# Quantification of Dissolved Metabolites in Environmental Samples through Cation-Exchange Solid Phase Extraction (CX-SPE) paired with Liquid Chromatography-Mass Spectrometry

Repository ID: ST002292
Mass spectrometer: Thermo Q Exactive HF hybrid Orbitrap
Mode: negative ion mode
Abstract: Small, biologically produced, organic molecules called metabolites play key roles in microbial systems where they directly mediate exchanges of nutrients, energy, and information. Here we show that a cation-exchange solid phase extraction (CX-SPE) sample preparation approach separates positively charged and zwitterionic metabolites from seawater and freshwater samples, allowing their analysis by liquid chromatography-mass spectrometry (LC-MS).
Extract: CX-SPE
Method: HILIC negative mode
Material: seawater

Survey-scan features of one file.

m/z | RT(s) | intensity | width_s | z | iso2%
162.960 | 174 | 6.0e4 | 77 | - | -
257.240 | 174 | 6.0e4 | 46 | - | -
208.043 | 174 | 4.2e4 | 41 | - | -
391.909 | 174 | 3.9e4 | 6 | - | -
201.023 | 175 | 6.0e4 | 15 | - | -
228.205 | 175 | 5.1e4 | 26 | - | -
153.981 | 176 | 2.3e5 | 16 | - | -
61.998 | 176 | 7.6e4 | 73 | - | -
224.944 | 176 | 6.4e4 | 10 | - | -
227.332 | 176 | 5.7e4 | 11 | - | -
185.154 | 176 | 4.6e4 | 70 | - | -
168.030 | 176 | 3.7e4 | 17 | - | -
151.039 | 177 | 4.8e4 | 14 | - | -
123.067 | 178 | 1.7e5 | 9 | - | -
137.046 | 178 | 6.2e4 | 8 | - | -
230.105 | 178 | 4.8e4 | 5 | - | -
176.094 | 178 | 3.8e4 | 5 | - | -
134.072 | 179 | 1.7e5 | 7 | - | -
167.053 | 180 | 1.1e5 | 7 | - | -
108.019 | 181 | 1.5e5 | 6 | - | -
69.008 | 181 | 1.5e5 | 8 | - | -
76.987 | 181 | 1.4e5 | 8 | - | -
212.131 | 182 | 5.9e4 | 26 | - | -
215.002 | 183 | 5.4e4 | 10 | - | -
114.068 | 186 | 6.6e4 | 37 | - | -
166.014 | 186 | 5.0e4 | 39 | - | -
265.158 | 186 | 4.7e4 | 51 | - | -
116.959 | 186 | 4.4e4 | 24 | - | -
148.070 | 186 | 3.9e4 | 33 | - | -
421.170 | 186 | 3.9e4 | 26 | - | -
167.053 | 186 | 1.7e5 | 23 | - | -
127.039 | 186 | 1.6e5 | 40 | - | -
285.272 | 186 | 5.5e4 | 10 | - | -
78.973 | 186 | 5.4e4 | 43 | - | -
140.985 | 186 | 4.7e4 | 42 | - | -
227.334 | 186 | 4.7e4 | 19 | - | -
226.181 | 186 | 4.1e4 | 8 | - | -
123.067 | 187 | 2.8e5 | 6 | - | -
108.019 | 187 | 2.4e5 | 6 | - | -
190.073 | 187 | 1.7e5 | 6 | - | -
